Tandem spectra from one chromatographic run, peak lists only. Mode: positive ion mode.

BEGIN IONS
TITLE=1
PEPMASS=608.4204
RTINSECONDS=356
123.1164 2
135.1189 2
147.1215 2
149.1334 3
161.1306 2
175.1495 3
181.1244 2
189.1638 2
195.1349 2
215.1789 3
235.1702 2
243.2175 2
247.1703 4
261.1883 4
263.2021 3
321.2585 5
339.2695 5
357.2796 100
358.2827 26
359.2852 3
394.2645 3
403.2686 6
403.7688 2
412.2743 3
412.7741 2
413.2408 5
421.2726 2
431.2475 15
432.2540 6
449.2584 25
450.2627 6
451.2578 2
467.2687 13
468.2759 5
599.4078 2
608.4177 2
END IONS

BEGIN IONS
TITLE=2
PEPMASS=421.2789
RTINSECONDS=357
79.0563 10
91.0526 9
105.0694 9
150.1360 9
162.1331 10
175.1514 25
189.0099 12
195.1450 17
202.1683 10
203.1455 9
215.1820 10
222.1501 9
240.1477 11
243.2112 10
250.1838 10
256.2214 8
261.1886 17
289.1379 10
301.2056 9
318.1287 8
339.2829 8
347.1442 9
357.2844 100
358.2788 27
361.2347 9
379.2744 9
384.7427 12
386.1685 9
387.2785 9
403.2886 9
410.1797 20
411.1872 32
412.2053 9
413.2838 10
415.2602 8
418.2972 16
END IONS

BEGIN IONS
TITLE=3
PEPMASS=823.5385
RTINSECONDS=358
184.0732 8
185.0736 5
197.1299 4
263.1270 4
357.2926 7
415.2837 7
427.1082 4
429.2439 4
431.2574 31
432.2603 10
433.2584 5
433.2987 4
435.0521 6
437.1867 4
437.2634 13
449.2609 20
467.2666 12
470.1376 4
519.2594 4
546.2828 5
568.8400 5
599.9860 5
603.3936 4
609.8833 9
614.7989 5
618.3956 6
626.4762 4
627.3957 8
627.8978 30
628.4128 4
629.3423 6
629.3721 5
746.9244 6
761.2981 4
788.7513 4
823.5388 100
END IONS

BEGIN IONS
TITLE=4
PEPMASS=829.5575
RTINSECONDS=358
86.0987 3
126.0038 2
184.0735 7
185.0675 2
264.2724 3
269.2561 2
356.2827 2
357.2811 5
415.2832 10
416.2865 3
429.2181 2
432.2841 3
433.2878 4
436.1987 3
437.2004 42
437.2648 100
438.2019 8
438.2735 29
448.7712 2
450.2475 2
455.2870 3
467.2661 2
543.2754 3
560.5134 2
627.3985 3
628.3831 2
629.9018 3
658.3708 2
705.7507 2
755.5281 2
757.5291 6
758.5125 6
796.9521 3
825.5281 4
826.5381 4
829.5584 32
END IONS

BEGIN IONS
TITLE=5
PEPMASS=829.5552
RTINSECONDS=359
129.0960 3
147.0996 2
184.0743 14
215.1774 2
357.2498 2
365.2040 2
414.2407 2
415.2804 8
416.2902 2
435.1488 2
435.2341 2
437.1939 24
437.2651 100
438.2151 2
438.2666 26
439.2131 2
439.2772 4
440.2738 2
450.2203 2
469.2555 2
473.2542 2
485.2797 2
544.8584 2
603.3922 3
627.3137 2
630.3425 2
635.3845 4
635.8885 2
667.3452 2
680.5079 2
740.0728 2
756.5193 2
757.5122 8
758.5191 4
827.5493 3
829.5573 9
END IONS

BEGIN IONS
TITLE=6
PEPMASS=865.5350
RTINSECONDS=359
80.9490 48
82.9436 7
136.0814 6
169.0990 6
180.0375 6
199.0719 6
201.1153 8
264.2693 9
298.1678 6
343.1164 8
357.2752 12
414.4678 8
423.2153 9
437.2691 18
438.2567 11
448.9547 10
468.2722 6
473.2352 100
474.2470 34
475.2327 41
476.2392 21
493.2387 7
505.2551 7
543.2245 7
635.3973 8
639.0047 8
737.9509 10
758.5186 7
800.4371 11
802.1396 6
819.9999 6
826.5555 6
831.5832 6
843.0147 7
843.5150 9
845.5380 6
END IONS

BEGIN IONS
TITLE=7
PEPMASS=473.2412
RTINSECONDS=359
80.9498 26
83.0602 10
295.0327 12
341.1645 7
353.2196 6
395.2126 17
413.2372 62
414.2416 6
415.2833 100
416.2933 16
417.2927 12
422.7011 7
431.2470 43
432.2413 5
433.2987 9
434.2858 8
437.2592 37
439.2766 6
445.2297 11
447.2441 7
449.2541 35
450.2560 9
452.2725 9
467.2726 43
END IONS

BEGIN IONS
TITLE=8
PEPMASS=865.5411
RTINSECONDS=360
80.9473 29
82.9500 6
120.0832 6
197.0982 8
268.0964 7
315.1634 7
340.1549 6
376.2823 7
378.3996 6
405.2158 10
408.2208 6
412.8672 8
415.2917 9
416.2979 8
430.1193 7
431.2382 11
437.2685 27
438.2607 17
455.2621 7
461.2715 6
467.2781 9
473.1629 9
473.2409 100
474.2391 32
475.2427 24
476.2397 6
482.9464 6
485.1859 8
524.8349 6
545.1752 9
570.3083 8
659.0751 7
729.4371 7
748.8825 9
831.5621 8
842.9901 6
END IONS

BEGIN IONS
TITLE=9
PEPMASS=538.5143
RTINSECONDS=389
79.0525 2
83.0587 2
93.0751 3
105.0455 2
128.9576 9
156.0906 3
158.9647 5
192.9915 2
194.2076 3
196.9703 3
200.9517 24
228.8702 2
242.9415 2
252.2667 6
253.2785 3
254.9641 3
264.2697 100
265.2718 11
266.2758 4
267.1089 2
282.2814 4
342.8887 2
353.1543 3
397.3604 3
421.3102 3
439.8437 3
473.2635 2
477.2744 2
503.2574 2
504.2876 3
517.1805 3
END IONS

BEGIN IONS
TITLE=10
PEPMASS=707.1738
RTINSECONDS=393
89.0598 4
98.9846 4
119.0117 4
121.0667 4
174.9349 3
180.0857 4
182.8957 4
184.0737 100
200.9562 4
216.9241 3
226.9478 14
233.0638 6
253.1439 4
257.1578 5
266.2595 5
267.0490 6
271.1277 4
283.2831 4
291.3188 6
293.9292 4
326.8879 4
352.1484 5
360.2314 4
365.1688 5
374.2446 3
377.2748 4
380.2469 4
404.9406 6
439.1733 3
454.9107 3
541.1627 5
573.2444 4
576.0641 3
606.5521 4
671.4357 3
703.4503 3
END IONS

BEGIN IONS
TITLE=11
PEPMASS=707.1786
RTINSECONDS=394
86.0967 12
104.1054 4
125.0050 6
127.0365 4
168.9463 5
184.0751 100
185.0744 5
186.1408 5
186.9969 4
200.0678 6
200.9576 5
226.9519 8
234.9149 4
274.0518 6
300.8978 5
321.8323 4
333.8540 5
362.9284 4
365.9697 4
367.1265 6
380.9512 5
396.1481 4
431.8369 4
436.9883 5
484.8204 4
515.2444 6
522.3424 4
569.2953 4
593.0194 5
643.0148 4
644.0086 5
703.5491 4
704.6002 7
705.1169 4
705.4312 8
705.5199 7
END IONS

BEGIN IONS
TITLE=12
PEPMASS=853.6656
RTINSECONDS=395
86.0964 10
146.9802 14
158.9616 22
174.9217 10
184.0776 38
185.0788 11
200.9559 29
204.0935 10
242.9420 13
252.8837 12
280.3005 11
305.9821 11
310.1751 11
310.9266 18
321.8618 14
378.9106 28
388.8650 14
439.2283 10
446.9013 25
453.7368 10
521.1387 11
540.8828 10
544.9274 11
579.5367 13
582.8809 16
607.1336 12
668.5925 21
670.6072 36
671.6092 60
672.6296 25
742.8726 12
792.5786 16
794.6019 100
795.5972 57
851.5524 15
853.6730 86
END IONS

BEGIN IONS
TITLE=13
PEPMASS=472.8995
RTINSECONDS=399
132.9629 8
180.9497 8
197.9177 9
200.9499 100
244.1735 8
271.0039 13
285.8204 10
286.8503 15
336.9268 16
365.8089 13
389.2406 10
391.3419 8
435.2745 9
453.2561 6
470.3701 6
470.4408 6
471.3253 8
END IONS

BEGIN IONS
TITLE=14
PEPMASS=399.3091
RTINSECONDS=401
95.0906 9
110.1019 4
128.9556 14
184.0691 13
214.0599 9
302.8561 8
313.0493 8
399.3087 100
END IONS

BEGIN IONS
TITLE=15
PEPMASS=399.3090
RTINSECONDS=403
128.9531 16
149.0962 9
184.0772 18
184.8899 7
196.0196 7
257.1931 6
264.2697 8
283.2646 12
329.1565 5
340.3522 7
397.1801 6
399.3080 100
END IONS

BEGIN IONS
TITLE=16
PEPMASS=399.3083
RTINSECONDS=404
139.0791 10
157.0966 7
193.1180 7
223.1098 6
231.0620 8
235.0148 7
255.0573 6
283.2510 6
285.8152 5
296.1550 6
296.3062 11
297.3005 6
315.1400 6
317.1675 6
324.3188 4
341.2056 8
399.3081 100
END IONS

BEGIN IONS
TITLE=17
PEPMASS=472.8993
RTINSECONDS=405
81.0699 10
132.9673 6
185.2096 7
191.1774 7
200.9526 100
251.1233 7
257.1620 11
277.1396 9
305.1494 8
333.1561 8
334.3007 6
336.9837 6
347.2563 6
365.2761 11
415.2826 9
433.3058 10
436.2094 7
470.5019 11
471.3205 7
END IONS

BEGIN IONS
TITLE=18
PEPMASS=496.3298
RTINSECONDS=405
90.9772 78
97.1046 16
130.0844 11
158.9650 100
162.9041 11
184.8834 7
193.1232 9
209.1196 9
224.8981 12
226.8759 8
226.9515 60
242.8466 8
244.8889 11
328.8995 9
332.2255 8
375.1965 10
378.9148 7
381.0003 9
407.0497 5
455.3094 7
493.2270 12
493.3085 7
493.3934 7
494.4924 11
496.3314 32
END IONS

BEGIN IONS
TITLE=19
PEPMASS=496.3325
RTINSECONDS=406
90.9777 58
133.1057 14
158.9644 100
221.1167 14
226.8738 9
226.9520 82
299.1413 8
337.3312 12
347.2594 7
353.1120 7
360.3241 9
378.2822 9
379.2712 8
382.0895 5
406.3260 11
423.3565 11
424.1340 12
427.3529 15
437.2365 15
451.3159 7
483.3295 8
493.1629 7
493.3207 11
494.2980 7
494.3419 9
496.3335 72
END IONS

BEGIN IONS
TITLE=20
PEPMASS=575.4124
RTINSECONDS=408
175.0307 6
185.8852 9
200.9456 9
226.9473 7
230.0854 9
230.9209 11
242.8135 6
243.8479 7
333.1687 6
363.8182 9
370.8111 10
411.3755 7
436.9773 10
437.2557 6
438.9424 6
440.1432 6
444.2571 9
446.1573 4
487.1237 7
505.2559 6
512.2214 6
513.1962 8
514.2186 6
530.2267 7
572.1686 8
572.6087 6
573.2328 5
573.4971 8
573.5582 5
575.4106 100
END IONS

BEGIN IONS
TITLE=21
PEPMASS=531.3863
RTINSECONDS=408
83.0616 9
88.0741 8
90.9766 12
103.9816 6
135.0049 12
135.0813 8
136.1240 6
143.0908 5
175.0357 12
184.8896 8
199.0244 11
200.9521 10
207.1009 9
226.9479 28
257.2646 9
264.8717 6
268.0452 8
282.2807 7
283.2610 16
284.2697 7
355.1133 10
375.3114 5
410.3695 6
439.7759 4
453.3192 6
473.3325 11
475.3197 5
525.8511 10
528.5030 9
531.3860 100
END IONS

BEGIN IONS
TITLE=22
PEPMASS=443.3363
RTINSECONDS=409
90.9777 7
128.9546 14
130.9697 7
131.0905 7
139.0751 7
153.0954 7
167.0599 7
173.0315 4
189.0138 4
213.1122 5
217.0766 4
225.0341 5
237.1470 5
246.0829 5
295.1535 5
341.0153 6
377.2380 6
405.1894 4
443.3326 100
END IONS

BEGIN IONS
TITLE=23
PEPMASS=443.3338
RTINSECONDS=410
90.9774 7
128.9554 9
132.9883 9
140.0749 16
163.0743 4
183.0820 6
185.8849 7
192.1752 4
226.1389 7
238.9460 5
242.8518 7
261.1349 10
288.8702 7
302.8497 7
307.2310 6
325.9810 6
327.2233 8
367.8491 5
376.0016 4
377.2637 10
401.2234 6
425.2606 4
441.2425 5
441.3826 7
443.3377 100
END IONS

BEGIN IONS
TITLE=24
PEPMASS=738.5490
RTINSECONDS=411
128.9525 4
158.9678 6
184.0740 22
185.0780 7
200.9510 11
226.9509 3
237.1190 6
285.0130 3
328.1123 6
330.9096 4
331.2082 4
343.2256 4
352.8324 4
390.8499 3
431.9142 4
487.1100 4
495.2082 4
537.1737 4
567.3169 4
567.3560 3
593.5555 5
598.4923 5
600.9786 4
604.6010 4
611.0206 4
673.4959 4
673.6273 6
680.4980 4
691.5079 6
694.9601 4
722.3633 6
735.4852 13
735.6400 8
735.8356 3
736.4402 4
738.5447 100
END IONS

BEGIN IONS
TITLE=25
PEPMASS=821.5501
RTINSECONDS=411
80.9470 1
86.0949 2
104.1060 1
158.9706 2
183.9667 2
184.0736 100
185.0754 11
186.0784 4
204.0873 2
210.1915 1
226.9514 3
300.2515 1
313.2834 2
317.0079 1
351.1480 1
420.9004 2
485.1117 2
573.4979 1
574.4630 2
624.8897 1
639.5971 1
640.6072 2
641.5936 1
642.5756 7
676.7854 2
746.8207 2
756.0468 1
764.5928 4
766.5757 4
767.5635 2
769.6694 1
782.6505 1
817.5376 1
817.6733 3
818.6813 2
819.6936 2
END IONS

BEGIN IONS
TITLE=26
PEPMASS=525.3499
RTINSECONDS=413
144.9269 5
202.8995 5
252.8718 7
253.8738 5
254.8699 6
257.3104 6
264.2693 4
265.2740 4
266.2802 8
283.2562 5
283.2777 5
284.8277 11
300.2400 6
320.8578 10
322.3523 5
330.1821 3
385.2035 4
392.2780 5
393.1412 4
408.3155 7
433.0740 4
465.3105 4
474.2953 6
505.5134 6
522.1014 9
522.2758 7
522.5236 8
522.5946 28
523.2784 5
523.3284 4
523.4367 6
523.5929 14
525.3478 100
END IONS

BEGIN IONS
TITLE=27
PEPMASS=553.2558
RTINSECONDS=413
83.0874 4
101.0683 4
107.0868 5
121.0628 4
162.0007 4
184.8866 4
198.0221 4
211.0534 4
216.9252 6
225.0485 4
226.9513 7
252.2666 9
264.2683 37
265.2694 10
274.2767 5
279.1557 5
282.2825 12
284.8200 5
284.9519 4
298.3484 12
302.8256 4
350.2328 5
419.1739 5
469.2531 5
483.2598 5
489.2833 4
497.2864 5
505.2466 4
506.2596 4
506.4867 4
508.2429 5
537.3610 4
550.6264 100
551.3152 9
551.6301 32
553.2549 75
END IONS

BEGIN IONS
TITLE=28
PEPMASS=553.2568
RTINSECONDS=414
90.9773 5
121.0759 3
135.0052 3
183.0784 2
200.0929 2
204.1462 3
207.1417 3
223.1690 2
227.9575 2
230.7389 2
235.1358 2
251.1247 3
252.2682 8
264.2713 16
282.2798 8
298.3550 4
311.2983 3
318.2943 2
326.1764 2
343.2260 3
346.8190 3
417.2524 2
419.1898 5
420.1435 2
420.1913 4
422.2628 2
437.2652 3
507.3128 2
530.8523 3
539.7902 4
550.4911 2
550.6288 52
551.3393 2
551.5469 3
551.6387 14
553.2544 100
END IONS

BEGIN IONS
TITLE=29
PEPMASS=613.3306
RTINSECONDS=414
83.0616 100
84.0658 10
88.9927 7
145.1008 12
158.9634 13
200.9516 8
216.9268 8
223.0947 10
226.9510 12
228.8787 7
253.8827 7
262.9818 7
263.1536 8
266.1009 8
270.8918 8
277.1372 7
283.2650 16
299.0609 11
303.1408 8
318.1530 10
336.9279 9
337.8538 8
406.2320 11
409.2490 7
413.7983 8
428.3286 10
481.8349 7
489.2693 8
497.3093 7
531.2609 7
544.2792 8
547.3016 10
549.4219 9
610.2559 7
611.3012 10
611.7201 9
END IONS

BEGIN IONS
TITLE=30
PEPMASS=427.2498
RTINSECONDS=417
90.9771 100
152.9997 6
158.9647 55
167.1064 7
171.0634 5
175.0330 8
184.8916 10
189.0161 10
207.1250 6
221.1233 5
223.9169 5
226.9476 14
227.9576 3
230.0205 3
262.8746 5
286.0529 6
293.1946 9
301.1569 11
313.0855 4
315.1279 7
317.1266 7
333.0718 6
338.1632 5
357.1512 20
365.1989 8
381.0730 6
383.1151 5
389.2050 4
424.7643 4
425.2215 4
425.2900 47
425.3658 5
427.2467 36
END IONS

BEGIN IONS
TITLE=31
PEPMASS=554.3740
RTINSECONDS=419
139.0402 10
142.1274 11
170.9498 7
176.8187 10
183.1428 7
195.0620 7
200.9496 9
216.0387 8
216.9208 21
226.9512 15
236.9847 10
252.2662 21
264.2688 64
265.2744 27
267.9846 9
277.1083 7
283.2741 11
296.2562 9
348.1349 8
352.8325 8
377.2545 15
385.2637 8
389.1960 8
397.2163 8
417.0502 7
419.2018 9
437.2680 7
438.2728 7
518.4868 8
538.5181 8
551.3322 15
551.6263 76
552.2750 9
552.3881 8
552.6438 14
554.3737 100
END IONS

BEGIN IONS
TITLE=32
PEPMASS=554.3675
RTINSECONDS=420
81.0646 8
93.0647 10
121.1048 9
124.0488 8
191.0682 8
213.2048 9
216.9291 8
226.9497 20
238.9321 13
252.2571 7
254.2468 7
264.2711 55
265.2526 7
283.2732 11
301.2511 6
307.1566 8
373.1644 7
373.8966 7
374.9073 7
376.2120 9
383.2018 8
424.2320 7
437.2125 8
438.2473 7
441.2780 8
487.1253 7
506.4891 6
507.4931 11
515.3120 7
516.2154 6
551.6267 19
552.0587 8
552.3601 7
552.6302 15
552.8024 8
554.3713 100
END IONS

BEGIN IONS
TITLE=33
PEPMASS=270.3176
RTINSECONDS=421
102.0906 15
107.0855 6
109.0977 9
116.1069 12
169.0753 16
172.0892 12
184.2077 9
186.2233 74
187.2226 4
212.1051 6
215.2588 10
228.2603 9
230.1356 9
231.1463 9
270.3176 100
END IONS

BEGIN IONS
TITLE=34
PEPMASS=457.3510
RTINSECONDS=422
83.0860 9
118.9726 12
142.9399 8
184.8881 20
185.8875 5
218.0031 7
228.2299 6
252.9725 9
285.1385 5
315.1545 5
344.2581 6
346.8794 4
387.0065 9
399.1779 5
412.8940 10
413.3112 8
424.2033 6
438.2358 8
454.3714 4
455.2779 13
455.3281 6
455.3663 5
457.3499 100
END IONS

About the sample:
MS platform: maXis
Time: 72 h anaerobic incubation
Extract: methanol
Medium: fecal culture medium with bile salts
Strain: Enterococcus faecium E417
Run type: medium control
Method: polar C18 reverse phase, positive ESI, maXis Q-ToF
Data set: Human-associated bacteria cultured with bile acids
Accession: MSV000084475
